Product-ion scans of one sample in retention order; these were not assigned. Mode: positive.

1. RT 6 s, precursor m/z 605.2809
605.286|11 / 574.338|7 / 384.079|6 / 217.107|59 / 214.888|7 / 173.081|42 / 168.213|6 / 156.075|8 / 155.072|100 / 111.045|7

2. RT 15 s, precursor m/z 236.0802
231.937|18 / 219.937|10 / 214.927|8 / 214.089|7 / 213.922|100 / 203.938|19 / 201.922|20 / 193.100|5 / 183.912|17 / 173.080|8 /
169.933|23 / 163.030|10 / 155.072|21 / 111.046|6

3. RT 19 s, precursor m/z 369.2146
369.214|19 / 290.215|4 / 289.212|27 / 240.117|24 / 239.123|14 / 238.120|100 / 202.144|25 / 194.094|11 / 177.131|7 / 176.128|80 /
158.117|30 / 114.091|14

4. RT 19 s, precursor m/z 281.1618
246.189|14 / 245.186|100 / 158.117|14 / 114.092|53

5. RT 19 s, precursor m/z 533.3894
290.215|14 / 289.212|75 / 246.189|6 / 245.186|37 / 159.121|5 / 158.117|57 / 115.095|6 / 114.092|100

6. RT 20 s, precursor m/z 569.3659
290.215|15 / 289.212|98 / 245.186|24 / 159.121|7 / 158.117|84 / 115.095|6 / 114.092|100

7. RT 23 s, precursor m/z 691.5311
369.214|26 / 305.212|6 / 290.215|13 / 289.212|100 / 238.120|32 / 202.143|17 / 176.128|34 / 174.115|5 / 159.123|7 / 158.117|70 /
114.093|35

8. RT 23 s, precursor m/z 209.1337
194.100|4 / 193.097|52 / 192.076|30 / 175.086|37 / 175.051|5 / 174.084|5 / 173.081|57 / 167.118|6 / 158.117|33 / 155.070|20 /
149.071|13 / 129.055|12 / 115.095|6 / 114.092|100 / 111.044|16 / 103.076|5 / 101.060|9 / 83.050|9

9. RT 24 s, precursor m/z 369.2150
369.215|20 / 290.215|5 / 289.212|29 / 245.186|7 / 240.117|24 / 239.124|13 / 238.120|100 / 202.144|24 / 194.094|11 / 177.132|6 /
176.128|74 / 158.117|31 / 114.092|17

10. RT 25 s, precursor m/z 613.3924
290.215|14 / 289.212|100 / 159.121|6 / 158.117|79 / 114.092|25

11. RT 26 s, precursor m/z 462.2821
330.196|5 / 329.143|5 / 289.212|13 / 203.150|6 / 202.144|43 / 177.132|10 / 176.128|100 / 173.083|7 / 159.121|9 / 158.120|49 /
114.092|17

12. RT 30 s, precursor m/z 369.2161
369.217|21 / 289.212|27 / 240.117|22 / 239.128|15 / 238.120|100 / 238.098|6 / 202.143|23 / 194.097|11 / 177.134|6 / 176.128|77 /
158.118|48 / 114.092|37

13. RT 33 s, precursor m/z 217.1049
217.105|100 / 193.097|14 / 173.081|6 / 158.118|3 / 155.070|8 / 115.095|4 / 114.092|61 / 111.044|4

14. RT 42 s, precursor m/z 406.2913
389.188|5 / 290.215|19 / 289.212|100 / 289.181|6 / 159.123|7 / 158.118|80 / 155.070|6 / 114.092|29

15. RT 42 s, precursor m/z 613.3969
290.215|15 / 289.212|100 / 289.181|5 / 159.121|7 / 158.118|93 / 114.092|30

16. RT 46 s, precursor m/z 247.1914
247.191|20 / 159.121|19 / 158.117|12 / 116.097|7 / 115.095|73 / 114.092|100

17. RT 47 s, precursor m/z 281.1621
259.998|22 / 246.189|13 / 245.186|100 / 237.087|5 / 219.076|13 / 216.009|4 / 203.023|5 / 193.097|7 / 158.117|15 / 114.092|54 /
107.072|6 / 89.061|7

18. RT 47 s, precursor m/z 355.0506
355.052|10 / 337.042|10 / 311.064|11 / 295.050|7 / 294.055|27 / 293.050|100 / 276.044|7 / 275.039|52 / 250.065|21 / 249.061|87 /
229.036|8 / 227.008|8 / 192.079|10 / 183.013|55 / 173.001|5 / 114.093|23 / 103.077|7 / 81.053|4

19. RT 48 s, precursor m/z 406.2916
389.180|6 / 335.043|8 / 290.215|20 / 289.212|100 / 263.023|9 / 159.121|8 / 158.117|80 / 155.070|6 / 114.092|24

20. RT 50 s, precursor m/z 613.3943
290.215|12 / 289.212|100 / 159.123|4 / 158.117|79 / 114.092|24

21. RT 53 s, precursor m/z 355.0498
337.038|25 / 311.066|7 / 295.051|7 / 294.057|23 / 294.023|6 / 293.050|100 / 293.017|6 / 276.045|6 / 275.039|48 / 250.066|20 /
249.061|83 / 247.047|7 / 229.037|17 / 208.994|8 / 183.013|57 / 158.118|5 / 114.092|14 / 103.077|5

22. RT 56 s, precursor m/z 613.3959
290.215|15 / 289.212|100 / 159.123|6 / 158.117|77 / 114.092|24

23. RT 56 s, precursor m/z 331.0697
331.070|32 / 222.037|7 / 221.033|71 / 204.029|9 / 203.022|100 / 185.015|20 / 176.128|11 / 167.125|10 / 159.033|10 / 158.117|35 /
114.092|22

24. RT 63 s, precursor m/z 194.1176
194.120|82 / 188.927|5 / 178.070|12 / 177.105|11 / 177.066|100 / 170.973|8 / 150.056|6 / 149.071|31 / 142.980|7 / 136.047|5 /
135.056|5 / 135.044|39 / 114.129|4 / 114.093|8 / 109.960|5 / 106.067|5 / 100.076|6 / 89.061|20

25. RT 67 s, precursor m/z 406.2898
389.188|7 / 290.216|18 / 289.212|100 / 289.182|5 / 159.121|9 / 158.118|88 / 155.072|6 / 114.092|33

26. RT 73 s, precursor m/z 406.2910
389.181|10 / 290.215|22 / 289.212|100 / 289.182|5 / 159.123|8 / 158.118|79 / 155.070|8 / 114.092|27

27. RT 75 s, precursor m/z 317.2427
294.871|4 / 216.126|4 / 187.156|5 / 186.149|51 / 159.123|7 / 158.120|100 / 142.123|25 / 114.092|83

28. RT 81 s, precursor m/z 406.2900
389.180|12 / 290.215|19 / 289.212|100 / 159.123|8 / 158.117|89 / 155.072|9 / 114.092|29

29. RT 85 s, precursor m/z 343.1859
343.186|100 / 326.182|4 / 325.176|20 / 298.155|2 / 281.154|7 / 267.138|4 / 245.189|2 / 238.129|5 / 237.123|30 / 220.119|2 /
219.113|31 / 193.100|9 / 175.089|8 / 161.072|3 / 158.119|3 / 155.072|3 / 114.093|20 / 89.061|9

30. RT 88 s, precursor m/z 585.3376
585.338|33 / 341.161|41 / 245.189|9 / 219.080|26 / 193.100|15 / 159.123|5 / 158.117|100 / 123.093|9 / 114.091|36

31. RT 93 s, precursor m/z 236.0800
236.080|36 / 231.937|18 / 219.937|11 / 214.086|16 / 213.926|100 / 203.939|16 / 201.922|17 / 193.100|11 / 193.009|15 / 183.912|17 /
178.064|25 / 173.081|15 / 169.933|25 / 163.030|14 / 158.120|10 / 155.070|38 / 149.073|11 / 114.092|25

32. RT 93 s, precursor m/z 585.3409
585.339|33 / 342.170|12 / 341.160|39 / 245.191|8 / 219.076|40 / 193.097|16 / 159.122|7 / 158.118|100 / 149.073|9 / 123.094|10 /
114.092|44

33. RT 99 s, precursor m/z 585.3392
585.340|33 / 342.170|12 / 341.160|47 / 245.185|8 / 220.083|7 / 219.076|29 / 193.100|18 / 159.121|10 / 158.117|100 / 149.073|5 /
123.093|15 / 114.093|40

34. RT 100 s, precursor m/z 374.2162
368.875|5 / 294.956|5 / 262.140|7 / 261.133|76 / 239.909|4 / 217.110|4 / 202.164|5 / 173.083|34 / 156.076|5 / 155.070|100 /
151.049|4 / 140.068|30 / 133.088|9 / 114.093|20 / 111.045|8 / 89.061|23 / 85.995|4

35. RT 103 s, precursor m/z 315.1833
315.182|11 / 193.097|20 / 175.086|8 / 167.118|26 / 149.071|13 / 124.095|11 / 123.092|100 / 122.084|5 / 114.092|6 / 108.068|4 /
106.065|5 / 102.092|16

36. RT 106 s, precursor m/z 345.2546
345.253|52 / 133.088|9 / 115.097|7 / 114.093|100 / 89.061|13

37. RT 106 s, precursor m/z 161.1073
161.107|100 / 146.084|3 / 139.982|42 / 138.986|5 / 137.987|4 / 116.966|18 / 115.970|3 / 114.971|3 / 98.956|2 / 80.946|5

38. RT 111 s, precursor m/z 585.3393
585.339|30 / 342.164|9 / 341.160|42 / 305.147|16 / 245.186|6 / 219.076|31 / 193.097|21 / 159.121|9 / 158.118|100 / 149.071|8 /
123.092|10 / 114.092|37

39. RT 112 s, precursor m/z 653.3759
653.375|33 / 409.196|5 / 193.097|7 / 175.086|30 / 173.081|5 / 159.121|10 / 158.118|100 / 155.070|10 / 114.092|41

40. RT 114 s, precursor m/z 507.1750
292.078|6 / 291.075|41 / 274.067|13 / 273.064|100 / 181.038|7 / 163.028|22

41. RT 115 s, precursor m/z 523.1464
306.038|6 / 291.042|6 / 290.039|15 / 289.036|100 / 288.029|23 / 273.064|9 / 271.026|15 / 179.000|25

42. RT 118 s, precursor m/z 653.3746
653.375|36 / 409.196|6 / 193.097|6 / 175.086|29 / 173.081|4 / 159.121|9 / 158.117|100 / 155.070|10 / 114.092|38

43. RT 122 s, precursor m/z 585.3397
585.339|29 / 342.163|10 / 341.160|41 / 245.186|6 / 220.079|4 / 219.076|30 / 193.097|22 / 159.121|9 / 158.117|100 / 149.071|9 /
123.092|11 / 114.092|37

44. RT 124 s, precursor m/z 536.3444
536.344|39 / 293.168|8 / 292.165|38 / 245.186|8 / 220.079|14 / 219.076|90 / 159.121|10 / 158.118|100 / 114.092|36

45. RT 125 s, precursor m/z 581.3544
581.354|42 / 337.176|4 / 319.165|7 / 245.190|11 / 238.090|10 / 237.087|67 / 219.076|8 / 193.097|6 / 193.061|10 / 159.121|10 /
158.117|100 / 114.092|39

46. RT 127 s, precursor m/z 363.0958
317.090|17 / 292.078|5 / 291.075|40 / 274.067|15 / 273.064|100 / 255.054|4 / 181.038|14 / 163.028|46 / 145.019|5 / 119.002|6

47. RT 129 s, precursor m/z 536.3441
536.344|39 / 293.168|8 / 292.165|40 / 245.186|8 / 220.079|12 / 219.076|94 / 159.121|10 / 158.117|100 / 114.092|36

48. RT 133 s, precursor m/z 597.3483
597.349|31 / 354.172|4 / 353.170|21 / 277.118|7 / 245.186|8 / 237.087|21 / 220.080|4 / 219.076|28 / 193.061|5 / 159.121|8 /
158.118|100 / 114.092|37

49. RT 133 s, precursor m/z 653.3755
653.375|32 / 409.196|5 / 193.097|5 / 175.086|32 / 173.081|5 / 159.121|9 / 158.117|100 / 155.070|7 / 114.092|39

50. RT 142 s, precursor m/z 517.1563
320.073|6 / 319.070|37 / 302.062|15 / 301.059|100

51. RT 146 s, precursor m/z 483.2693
249.159|12 / 168.085|10 / 167.081|100 / 149.071|14 / 83.086|21

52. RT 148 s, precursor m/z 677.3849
677.385|34 / 433.206|9 / 217.107|5 / 173.081|7 / 159.121|9 / 158.117|100 / 155.070|29 / 114.092|40

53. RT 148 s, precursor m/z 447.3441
319.070|39 / 301.059|100 / 273.064|4 / 229.042|4 / 193.097|5 / 149.071|5 / 123.093|4

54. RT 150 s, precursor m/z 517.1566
320.073|5 / 319.069|37 / 302.062|15 / 301.059|100

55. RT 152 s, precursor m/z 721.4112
721.411|29 / 217.107|5 / 173.081|8 / 159.121|9 / 158.117|100 / 155.070|28 / 114.092|39 / 111.044|4

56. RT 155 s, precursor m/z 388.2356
353.198|5 / 235.099|5 / 191.073|5 / 179.073|7 / 148.105|4 / 147.101|47 / 147.047|18 / 135.047|25 / 109.032|10 / 104.079|6 /
103.076|100 / 95.016|6

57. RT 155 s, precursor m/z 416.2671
416.268|4 / 371.209|8 / 353.198|14 / 235.099|7 / 223.099|5 / 191.073|8 / 179.073|9 / 148.105|6 / 147.101|59 / 147.047|20 /
135.047|33 / 109.032|9 / 104.079|6 / 103.076|100 / 95.016|5

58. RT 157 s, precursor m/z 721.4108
721.411|24 / 217.107|6 / 173.081|8 / 159.121|9 / 158.117|100 / 155.070|29 / 114.092|40

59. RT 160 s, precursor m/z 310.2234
266.169|19 / 265.166|100 / 253.055|5 / 248.139|13 / 114.092|4 / 100.077|11 / 99.044|7 / 75.101|7

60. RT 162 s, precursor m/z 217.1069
217.107|69 / 199.096|10 / 174.084|10 / 173.081|90 / 156.073|11 / 155.070|100 / 129.055|14 / 127.075|5 / 112.048|5 / 111.044|69 /
101.060|15 / 89.060|12 / 83.050|16

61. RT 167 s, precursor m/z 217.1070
217.107|73 / 199.096|11 / 175.050|6 / 174.084|11 / 173.081|94 / 156.073|11 / 155.070|100 / 147.055|4 / 129.055|16 / 127.075|6 /
112.048|6 / 111.044|71 / 101.060|15 / 89.060|11 / 83.050|16

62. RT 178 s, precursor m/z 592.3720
592.371|11 / 235.099|11 / 191.073|22 / 165.058|8 / 147.101|34 / 147.047|36 / 133.088|4 / 121.032|5 / 117.091|5 / 104.079|6 /
103.076|100 / 95.016|11 / 89.060|5

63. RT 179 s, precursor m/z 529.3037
191.073|14 / 165.058|7 / 147.101|16 / 147.047|46 / 135.047|4 / 121.032|8 / 109.032|5 / 104.079|6 / 103.076|100 / 95.016|30 /
89.060|5 / 77.006|6

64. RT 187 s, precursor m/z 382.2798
382.280|100 / 366.180|4 / 365.170|15 / 261.137|3 / 217.107|7 / 193.100|3 / 177.115|3 / 173.120|5 / 173.081|8 / 155.070|15 /
147.103|19 / 133.086|8 / 129.091|13 / 111.046|4 / 103.076|44 / 89.061|10 / 87.045|14 / 85.066|6

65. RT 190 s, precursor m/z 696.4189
235.099|8 / 191.073|22 / 165.058|6 / 147.101|31 / 147.047|42 / 133.086|5 / 121.032|6 / 117.091|6 / 104.079|5 / 103.076|100 /
95.016|17 / 89.060|8 / 87.045|5

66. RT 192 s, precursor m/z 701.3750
701.374|100 / 566.333|1 / 565.318|3 / 521.304|1 / 289.212|3 / 158.117|5 / 155.073|1 / 114.092|3

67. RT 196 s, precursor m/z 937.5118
937.510|17 / 217.107|5 / 173.081|8 / 159.121|8 / 158.117|100 / 155.070|31 / 114.092|39 / 111.044|5

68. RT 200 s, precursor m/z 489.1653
489.164|85 / 362.120|6 / 361.117|36 / 317.090|5 / 291.075|11 / 274.067|5 / 273.064|37 / 255.054|7 / 252.083|10 / 251.080|100 /
207.054|4 / 181.038|7 / 163.028|27 / 158.117|6 / 155.070|5

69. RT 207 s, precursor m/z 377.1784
261.133|10 / 218.110|5 / 217.107|42 / 199.096|5 / 173.081|35 / 161.081|6 / 158.117|9 / 156.073|5 / 155.070|53 / 129.055|7 /
114.092|5 / 111.044|20 / 103.076|4 / 101.060|27 / 100.048|6 / 99.044|100 / 89.060|6 / 83.050|6

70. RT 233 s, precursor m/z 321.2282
321.228|100 / 261.133|3 / 249.142|14 / 248.139|71 / 217.107|26 / 173.081|18 / 155.072|20 / 149.073|3 / 111.046|8 / 103.076|4 /
100.077|32 / 99.092|5 / 89.060|3 / 75.101|32 / 75.094|4

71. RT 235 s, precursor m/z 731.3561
731.361|14 / 625.299|9 / 434.209|8 / 433.206|23 / 409.196|22 / 303.133|12 / 299.160|10 / 268.083|12 / 261.133|21 / 237.123|23 /
217.107|49 / 193.100|59 / 175.087|49 / 173.081|45 / 156.074|9 / 155.070|100 / 149.071|9 / 111.046|22

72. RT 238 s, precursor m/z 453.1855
453.185|8 / 435.173|4 / 325.139|5 / 281.113|7 / 263.102|4 / 261.133|17 / 237.087|12 / 220.079|14 / 219.076|100 / 217.107|28 /
175.050|8 / 173.081|33 / 156.073|6 / 155.070|58 / 129.055|6 / 111.044|14 / 83.050|6

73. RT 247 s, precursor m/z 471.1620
471.162|100 / 219.079|1 / 217.107|2 / 193.100|1 / 177.114|1 / 173.083|1 / 158.120|1 / 155.070|2 / 149.073|2 / 147.102|4 /
133.086|7 / 114.093|1 / 111.046|1 / 103.076|14 / 102.093|3 / 101.061|1 / 89.060|12 / 87.046|2

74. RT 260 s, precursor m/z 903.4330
649.306|10 / 581.270|6 / 433.206|21 / 365.170|18 / 261.133|12 / 259.107|29 / 217.107|39 / 213.102|13 / 193.097|25 / 175.087|6 /
175.050|6 / 173.081|30 / 156.073|9 / 155.070|100 / 149.071|22 / 129.055|6 / 111.044|17 / 83.050|6

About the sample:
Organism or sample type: Homo sapiens
Acquired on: Q Exactive
Study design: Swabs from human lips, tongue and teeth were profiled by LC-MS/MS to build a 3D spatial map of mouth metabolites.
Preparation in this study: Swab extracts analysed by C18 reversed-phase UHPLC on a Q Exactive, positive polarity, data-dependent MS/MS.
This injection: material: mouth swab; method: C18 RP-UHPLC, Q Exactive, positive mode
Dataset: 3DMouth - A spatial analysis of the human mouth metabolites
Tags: Human, Swab, Mouth, Teeth
